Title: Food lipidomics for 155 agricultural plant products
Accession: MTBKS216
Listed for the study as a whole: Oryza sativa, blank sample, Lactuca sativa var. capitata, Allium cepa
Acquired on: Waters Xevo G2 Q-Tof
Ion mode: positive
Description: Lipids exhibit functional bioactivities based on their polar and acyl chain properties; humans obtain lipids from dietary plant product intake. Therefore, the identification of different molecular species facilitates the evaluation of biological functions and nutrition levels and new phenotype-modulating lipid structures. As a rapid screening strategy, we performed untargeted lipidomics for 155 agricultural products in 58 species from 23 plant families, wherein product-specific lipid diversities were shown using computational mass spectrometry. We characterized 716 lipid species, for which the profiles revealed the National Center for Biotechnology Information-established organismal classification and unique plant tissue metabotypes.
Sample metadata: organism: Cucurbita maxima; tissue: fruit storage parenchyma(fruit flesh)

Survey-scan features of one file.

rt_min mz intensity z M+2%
1.83 155.974 4.6e2 - -
1.83 170.128 6.4e2 - -
1.83 144.984 4.1e2 - -
1.84 1278.028 3.8e2 - -
1.84 688.507 3.3e2 - -
1.85 188.963 6.1e2 - -
1.85 170.131 5.2e2 - -
1.85 305.246 2.4e2 - -
1.85 149.932 1.1e3 - -
1.85 188.958 1.0e3 - -
1.85 617.236 4.7e2 - -
1.85 958.279 3.6e2 - -
1.85 958.014 3.4e2 - -
1.86 614.231 8.9e2 - -
1.86 171.151 3.8e2 - -
1.87 616.234 7.1e2 - -
1.87 182.989 4.4e2 - -
1.87 958.521 2.8e2 - -
1.88 363.309 3.5e2 - -
1.88 144.983 4.1e2 - -
1.88 199.169 3.3e2 - -
1.89 190.959 9.4e2 - -
1.89 149.026 4.6e2 - -
1.89 710.482 2.5e2 - -
1.90 614.233 8.6e2 - -
1.91 171.142 5.1e2 - -
1.91 262.227 3.3e2 - -
1.92 375.256 9.7e2 - -
1.92 335.263 6.3e2 - -
1.92 522.355 5.2e2 - -
1.92 171.152 4.1e2 - -
1.92 182.982 4.0e2 - -
1.92 243.213 3.2e2 - -
1.93 688.483 3.0e2 - -
1.93 459.162 5.1e2 - -
1.94 391.283 4.0e2 - -
1.94 305.242 3.3e2 - -
1.95 459.167 3.4e2 - -
1.96 498.342 2.6e2 - -
1.96 147.929 9.1e2 - -
1.96 274.158 3.6e2 - -
1.96 149.934 8.5e2 - -
1.96 146.983 2.7e2 - -
1.97 375.251 8.7e2 - -
1.97 300.290 4.2e2 - -
1.97 190.958 7.5e2 - -
1.97 199.169 3.0e2 - -
1.98 275.258 5.1e2 - -
1.98 289.279 2.6e2 - -
1.98 170.128 7.4e2 - -
1.98 243.213 3.8e2 - -
1.98 459.159 2.6e2 - -
1.99 129.098 2.7e2 - -
2.00 498.353 2.5e2 - -
2.00 279.163 2.4e2 - -
2.00 169.091 3.2e2 - -
2.01 144.982 5.7e2 - -
2.01 183.104 2.6e2 - -
2.01 385.291 5.6e2 - -
2.01 144.986 4.8e2 - -
2.02 619.441 1.0e3 - -
2.02 497.348 3.3e2 - -
2.02 118.088 2.4e2 - -
2.02 149.931 1.0e3 - -
2.02 618.426 1.0e3 - -
2.02 182.986 3.1e2 - -
2.02 199.172 2.7e2 - -
2.02 601.427 4.5e2 - -
2.03 207.159 2.8e2 - -
2.03 190.961 8.4e2 - -
2.03 688.496 4.0e2 - -
2.04 619.412 3.9e2 - -
2.05 523.349 3.7e2 - -
2.05 190.952 6.2e2 - -
2.06 170.130 6.3e2 - -
2.07 149.020 2.6e2 - -
2.07 197.002 6.0e2 - -
2.07 199.169 2.7e2 - -
2.08 336.325 1.1e3 - -
2.08 155.972 3.0e2 - -
2.08 129.107 2.6e2 - -
2.08 523.350 2.6e2 - -
2.08 285.214 2.5e2 - -
2.08 228.195 2.6e2 - -
2.09 688.488 5.2e2 - -
2.09 583.413 2.4e2 - -
2.10 285.225 3.0e2 - -
2.10 522.369 2.8e2 - -
2.11 522.361 2.5e2 - -
2.12 358.369 6.0e2 - -
2.12 602.442 2.7e2 - -
2.13 312.364 6.2e2 - -
2.13 149.925 4.0e2 - -
2.14 619.443 5.7e2 - -
2.15 184.071 9.0e2 - -
2.15 656.279 3.1e2 - -
2.16 352.325 8.1e2 - -
2.16 604.349 3.6e2 - -
2.16 690.494 2.3e2 - -
2.17 593.336 6.1e2 - -
